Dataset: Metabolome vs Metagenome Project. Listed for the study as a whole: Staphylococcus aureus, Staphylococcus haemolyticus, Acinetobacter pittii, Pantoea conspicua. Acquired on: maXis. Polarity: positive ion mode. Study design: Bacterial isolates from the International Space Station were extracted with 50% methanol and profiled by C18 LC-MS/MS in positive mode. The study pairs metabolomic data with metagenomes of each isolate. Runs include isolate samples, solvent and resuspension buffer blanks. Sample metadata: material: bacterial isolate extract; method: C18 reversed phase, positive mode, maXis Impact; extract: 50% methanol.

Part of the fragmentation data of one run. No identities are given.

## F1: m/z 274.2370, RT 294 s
STRONG, above 30% of base peak: 214.218. MEDIUM, 5-30%: 67.998, 84.077, 96.087, 99.986, 126.053, 127.058, 128.051, 131.044, 131.087, 135.066, 141.055, 144.078, 146.065, 154.938, 155.000, 160.994, 161.959, 164.935, 166.099, 167.015, 167.040, 169.009, 173.073, 174.055, 174.790, 184.936, 194.874, 205.101, 207.940, 215.218, 217.162, 230.931, 247.092, 254.057, 258.038.

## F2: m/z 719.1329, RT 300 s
STRONG, above 30% of base peak: 129.102, 243.139. MEDIUM, 5-30%: 84.047, 84.079, 86.095, 104.052, 110.073, 120.080, 130.086, 130.104, 136.078, 147.111, 157.094, 159.093, 171.118, 173.090, 177.055, 183.113, 187.142, 195.112, 199.178, 201.121, 215.141, 231.100, 240.137, 244.139, 246.179, 254.115, 279.212, 308.159, 364.189, 375.223, 474.218, 501.255, 587.264, 656.405.

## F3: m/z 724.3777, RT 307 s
STRONG, above 30% of base peak: 86.093, 129.102, 448.200. MEDIUM, 5-30%: 84.082, 104.051, 138.089, 140.089, 145.098, 148.082, 173.092, 183.152, 185.127, 187.149, 189.088, 198.129, 218.148, 226.117, 242.189, 244.122, 276.164, 283.139, 360.185, 377.145, 391.181, 419.210, 421.208, 432.258, 496.312, 531.230, 561.281, 601.342, 651.697, 659.837, 674.364, 721.345, 724.371.

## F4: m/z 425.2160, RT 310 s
STRONG, above 30% of base peak: 185.072, 195.056, 213.067, 266.129. MEDIUM, 5-30%: 124.089, 129.072, 162.027, 167.060, 196.110, 214.064, 248.117, 267.133, 271.076, 280.144, 313.202. WEAK, below 5%: 84.079, 98.975, 109.103, 115.086, 118.067, 144.081, 150.065, 150.092, 169.011, 179.001, 202.038, 205.137, 288.948, 294.124, 306.898, 324.927, 336.036, 360.280, 361.065, 404.227, 405.131.

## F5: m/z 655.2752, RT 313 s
STRONG, above 30% of base peak: 655.274. MEDIUM, 5-30%: 129.101. WEAK, below 5%: 85.047, 120.078, 126.045, 129.968, 130.104, 136.085, 147.079, 161.047, 169.134, 172.070, 179.156, 187.118, 199.182, 201.123, 203.104, 219.076, 226.129, 249.271, 255.184, 319.058, 332.130, 370.666, 428.235, 436.701, 439.947, 442.415, 454.090, 464.477, 477.840, 510.250, 522.174, 529.733, 576.069, 653.232.

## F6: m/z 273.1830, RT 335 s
STRONG, above 30% of base peak: 273.181. MEDIUM, 5-30%: 48.943, 81.073, 85.031, 98.975, 107.092, 115.095, 123.115, 129.979, 136.914, 146.870, 147.039, 149.097, 152.056, 154.081, 154.937, 155.080, 161.091, 170.049, 172.947, 176.938, 184.074, 184.110, 199.064, 199.104, 202.012, 202.066, 210.846, 211.159, 216.944, 230.252, 231.258, 232.101, 253.118, 256.260, 264.865.

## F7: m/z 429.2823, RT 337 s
STRONG, above 30% of base peak: 429.281. MEDIUM, 5-30%: 387.235. WEAK, below 5%: 91.055, 102.075, 120.050, 120.086, 123.854, 126.077, 130.052, 134.065, 136.064, 138.054, 140.145, 151.084, 177.171, 191.116, 192.961, 197.103, 250.922, 258.124, 259.173, 265.159, 266.949, 269.241, 279.235, 282.086, 292.232, 313.199, 350.127, 368.843, 382.349, 388.237, 389.241, 407.668, 408.270, 427.344.

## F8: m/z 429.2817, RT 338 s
STRONG, above 30% of base peak: 429.282. MEDIUM, 5-30%: 245.052, 274.107, 361.156, 387.237. WEAK, below 5%: 107.090, 108.081, 129.979, 151.089, 163.021, 171.007, 198.140, 221.150, 234.132, 235.168, 257.059, 261.064, 261.170, 269.179, 271.119, 277.988, 284.076, 293.181, 295.066, 295.189, 301.776, 312.897, 324.895, 364.276, 380.219, 380.695, 382.335, 393.201, 395.285, 403.153, 427.337.

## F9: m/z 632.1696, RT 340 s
STRONG, above 30% of base peak: 632.170. MEDIUM, 5-30%: 86.048, 86.095, 101.081, 105.068, 127.056, 201.123, 215.174, 254.195, 263.145, 274.189, 354.212, 361.878, 397.664, 407.913, 417.171, 418.390, 423.360, 480.172, 500.129, 517.253, 558.139, 558.527, 559.153, 570.914, 571.019, 571.174, 572.192, 573.157, 574.166, 575.234, 578.310, 588.180, 592.213, 596.557, 630.174.

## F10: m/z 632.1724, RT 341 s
STRONG, above 30% of base peak: 573.159, 632.169. MEDIUM, 5-30%: 84.046, 95.086, 102.101, 110.068, 116.084, 120.084, 129.067, 131.076, 136.977, 289.269, 311.216, 312.144, 313.181, 337.243, 341.164, 396.166, 411.175, 458.191, 462.906, 489.473, 498.150, 504.706, 507.586, 515.333, 517.257, 527.781, 529.178, 558.140, 561.126, 574.164, 588.178, 629.378, 630.172, 630.381.

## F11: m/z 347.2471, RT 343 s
STRONG, above 30% of base peak: 105.068, 347.248. MEDIUM, 5-30%: 95.069, 103.055, 106.071, 121.102, 123.044, 136.061, 145.077, 148.082, 154.068, 154.157, 154.945, 162.134, 164.083, 172.080, 175.026, 177.062, 179.037, 195.104, 197.109, 201.167, 234.969, 235.003, 241.092, 243.184, 248.114, 254.070, 254.245, 256.908, 266.978, 281.172, 296.112, 299.013, 299.164, 300.910.

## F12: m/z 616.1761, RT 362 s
STRONG, above 30% of base peak: 557.164, 616.176. MEDIUM, 5-30%: 558.165, 559.165, 614.177. WEAK, below 5%: 78.063, 120.085, 130.086, 133.048, 150.133, 165.991, 168.052, 183.175, 186.127, 220.092, 256.103, 267.109, 300.171, 311.256, 329.390, 342.782, 361.088, 363.040, 401.251, 427.733, 438.206, 438.664, 491.803, 504.747, 523.274, 532.565, 543.150, 544.768, 556.183, 613.902, 614.281.

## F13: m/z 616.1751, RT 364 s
STRONG, above 30% of base peak: 557.163, 616.177. MEDIUM, 5-30%: 558.168, 614.179. WEAK, below 5%: 84.088, 123.114, 136.073, 140.906, 159.091, 185.163, 187.105, 202.131, 241.104, 278.127, 313.125, 337.109, 343.132, 374.048, 375.268, 376.730, 382.179, 389.108, 397.216, 401.164, 410.213, 496.177, 498.166, 543.143, 550.434, 555.171, 556.173, 559.167, 560.022, 560.175, 568.778, 600.378.

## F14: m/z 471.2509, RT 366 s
STRONG, above 30% of base peak: 311.258, 431.216, 447.182. MEDIUM, 5-30%: 120.966, 136.932, 154.940, 195.002, 210.967, 228.978, 290.933, 308.943, 311.189, 351.251, 413.205, 429.171, 430.171, 432.220, 448.186, 465.192. WEAK, below 5%: 97.100, 121.101, 135.116, 164.010, 172.953, 176.992, 192.956, 219.212, 237.220, 246.992, 293.181, 312.262, 329.201, 333.239, 364.972, 391.157, 449.187.

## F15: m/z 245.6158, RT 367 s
STRONG, above 30% of base peak: 118.920, 136.931, 154.942, 172.952, 192.958. MEDIUM, 5-30%: 75.016, 83.084, 93.072, 95.084, 97.103, 102.925, 103.052, 110.977, 112.988, 120.077, 121.161, 122.911, 124.088, 126.056, 136.071, 138.929, 140.996, 142.072, 149.014, 152.049, 154.071, 154.971, 155.069, 161.073, 174.951, 175.948, 189.092, 190.963, 198.249, 210.968, 228.978.

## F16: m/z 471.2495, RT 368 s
STRONG, above 30% of base peak: 311.258, 431.216. MEDIUM, 5-30%: 120.965, 121.103, 176.994, 195.003, 277.114, 308.934, 351.251, 413.209, 432.222, 447.184, 448.183, 465.191. WEAK, below 5%: 81.068, 83.086, 95.090, 154.939, 168.002, 192.957, 195.035, 210.968, 219.209, 222.937, 228.094, 231.112, 237.224, 282.089, 293.182, 301.142, 308.954, 311.179, 312.269, 312.320, 364.970, 429.170.

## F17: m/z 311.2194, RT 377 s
STRONG, above 30% of base peak: 296.331. MEDIUM, 5-30%: 81.080, 82.985, 86.094, 91.052, 95.051, 97.099, 98.976, 119.084, 125.134, 152.029, 152.955, 165.126, 165.955, 175.097, 185.071, 185.101, 189.120, 193.080, 213.071, 223.087, 223.140, 228.896, 228.972, 239.096, 279.228, 282.119, 295.196, 297.336, 300.193, 309.165, 311.215. WEAK, below 5%: 191.113, 203.090, 213.173, 298.120.

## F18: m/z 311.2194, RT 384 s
STRONG, above 30% of base peak: 296.296, 296.330. MEDIUM, 5-30%: 114.128, 136.931, 297.299, 297.331, 298.060. WEAK, below 5%: 83.046, 85.099, 126.059, 128.134, 128.882, 136.071, 150.036, 171.007, 176.941, 181.165, 190.959, 191.107, 193.083, 194.111, 194.974, 195.104, 197.117, 205.046, 209.083, 209.238, 213.048, 223.111, 224.139, 240.067, 242.287, 287.972, 292.215, 299.212, 309.089.

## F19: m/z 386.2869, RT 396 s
STRONG, above 30% of base peak: 213.080, 227.096, 245.107, 259.157, 265.147, 283.157, 301.169. MEDIUM, 5-30%: 98.974, 136.929, 167.039, 172.981, 181.053, 185.050, 195.069, 196.072, 199.064, 203.060, 209.086, 217.078, 223.101, 223.142, 231.092, 232.094, 241.110, 241.148, 242.151, 259.127, 266.155, 277.168, 281.139, 284.161, 285.154, 302.175, 317.169, 319.178, 361.187.

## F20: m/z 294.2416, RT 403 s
STRONG, above 30% of base peak: 84.958, 113.939, 116.947, 119.087, 123.081, 130.092, 130.999, 135.112, 136.930, 152.002, 157.016, 169.040, 170.109, 184.137, 187.146, 190.020, 191.052, 197.050, 198.132, 204.176, 214.126, 223.096, 223.143, 253.913, 254.252, 255.131, 257.224, 263.921, 264.128, 265.218, 271.939, 274.192, 278.180, 281.188, 284.184, 292.225.

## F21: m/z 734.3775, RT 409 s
STRONG, above 30% of base peak: 734.374. MEDIUM, 5-30%: 294.243, 591.529, 592.535, 683.409, 683.904, 684.415, 684.914, 731.371, 731.870, 732.046, 732.373, 732.721. WEAK, below 5%: 101.071, 109.100, 133.093, 139.044, 144.079, 164.010, 277.099, 289.693, 421.230, 427.323, 435.283, 452.225, 500.420, 570.615, 593.536, 599.989, 612.647, 668.345, 674.410, 691.321, 692.393, 731.780, 732.866.

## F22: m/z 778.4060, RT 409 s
STRONG, above 30% of base peak: 778.404. MEDIUM, 5-30%: 712.341, 712.376, 727.435, 727.933, 728.439, 728.949, 775.396, 775.896. WEAK, below 5%: 86.098, 133.087, 146.093, 155.010, 188.101, 231.113, 270.038, 287.184, 289.172, 380.161, 399.243, 401.224, 441.242, 510.853, 511.217, 513.244, 543.600, 545.033, 545.144, 709.363, 718.920, 728.300, 736.866, 741.135, 774.820, 775.455, 776.416.

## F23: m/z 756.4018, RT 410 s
STRONG, above 30% of base peak: 513.244, 705.928, 756.399. MEDIUM, 5-30%: 129.106, 136.063, 138.140, 149.073, 173.128, 189.046, 198.994, 275.211, 289.173, 291.238, 303.210, 321.213, 389.227, 455.389, 465.375, 483.379, 489.294, 501.412, 514.248, 515.241, 529.409, 690.362, 696.429, 705.429, 706.430, 713.436, 753.401, 753.897, 754.495. WEAK, below 5%: 119.063, 467.395, 517.221, 696.938.

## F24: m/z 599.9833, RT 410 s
STRONG, above 30% of base peak: 517.377, 551.330, 551.839, 566.003, 566.676, 599.983. MEDIUM, 5-30%: 102.070, 121.068, 174.060, 189.049, 215.143, 244.135, 289.177, 294.246, 295.244, 305.154, 311.194, 321.241, 335.176, 353.154, 354.230, 357.049, 359.266, 373.233, 375.201, 405.161, 407.210, 518.378, 519.376, 552.358, 565.090, 566.335, 571.652, 597.990, 598.320, 598.354.

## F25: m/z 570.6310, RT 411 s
STRONG, above 30% of base peak: 233.075, 237.156, 247.211, 255.166, 256.168, 273.178, 283.164, 287.155, 291.190, 295.245, 301.171, 305.150, 319.179, 327.235, 536.985, 537.324, 570.631. MEDIUM, 5-30%: 121.068, 134.096, 153.079, 188.115, 265.156, 277.098, 284.169, 302.177, 312.121, 320.190, 331.177, 337.676, 407.225, 452.324, 477.261, 512.174, 512.308, 527.368, 545.388.

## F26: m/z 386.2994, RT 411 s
STRONG, above 30% of base peak: 181.059, 213.089, 217.080, 227.106, 231.097, 237.161, 245.116, 255.172, 265.156, 273.184, 283.168, 301.178, 305.151, 319.190, 323.163. MEDIUM, 5-30%: 132.073, 153.026, 171.040, 195.078, 199.071, 203.065, 209.095, 221.080, 223.108, 232.100, 241.117, 256.173, 259.130, 259.174, 266.161, 274.186, 287.143, 291.194, 302.182, 352.293, 384.243.

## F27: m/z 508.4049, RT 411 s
STRONG, above 30% of base peak: 255.173, 267.202, 273.184, 283.167, 301.178, 319.188. MEDIUM, 5-30%: 185.054, 191.186, 195.076, 199.071, 203.066, 209.092, 213.089, 217.082, 223.108, 227.104, 231.099, 237.161, 241.118, 245.114, 265.155, 273.699, 282.204, 302.179, 320.191, 339.301, 386.296, 397.240, 411.255, 415.246, 425.271, 439.286, 443.280, 453.301, 457.303, 467.322.

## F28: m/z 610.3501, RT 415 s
STRONG, above 30% of base peak: 610.350. MEDIUM, 5-30%: 89.059, 133.085, 144.074, 247.202, 451.225, 608.340. WEAK, below 5%: 121.062, 124.078, 146.090, 147.078, 177.108, 203.118, 221.132, 319.174, 320.254, 331.169, 335.118, 336.125, 365.197, 369.213, 407.197, 495.250, 525.291, 542.293, 566.327, 566.985, 603.327, 608.004, 608.678.

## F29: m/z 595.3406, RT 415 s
STRONG, above 30% of base peak: 298.271, 320.251, 595.337. MEDIUM, 5-30%: 121.063, 133.084, 144.074, 221.140, 244.124, 247.203, 281.248, 294.235, 295.241, 299.271, 321.253, 322.259, 407.198, 451.225, 495.251, 593.336, 593.665. WEAK, below 5%: 102.065, 175.090, 177.109, 187.107, 243.115, 257.129, 280.261, 291.228, 352.185, 496.257, 551.315, 551.652, 566.320.

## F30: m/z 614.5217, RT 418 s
STRONG, above 30% of base peak: 320.263. MEDIUM, 5-30%: 317.252, 321.264. WEAK, below 5%: 317.753, 336.225.
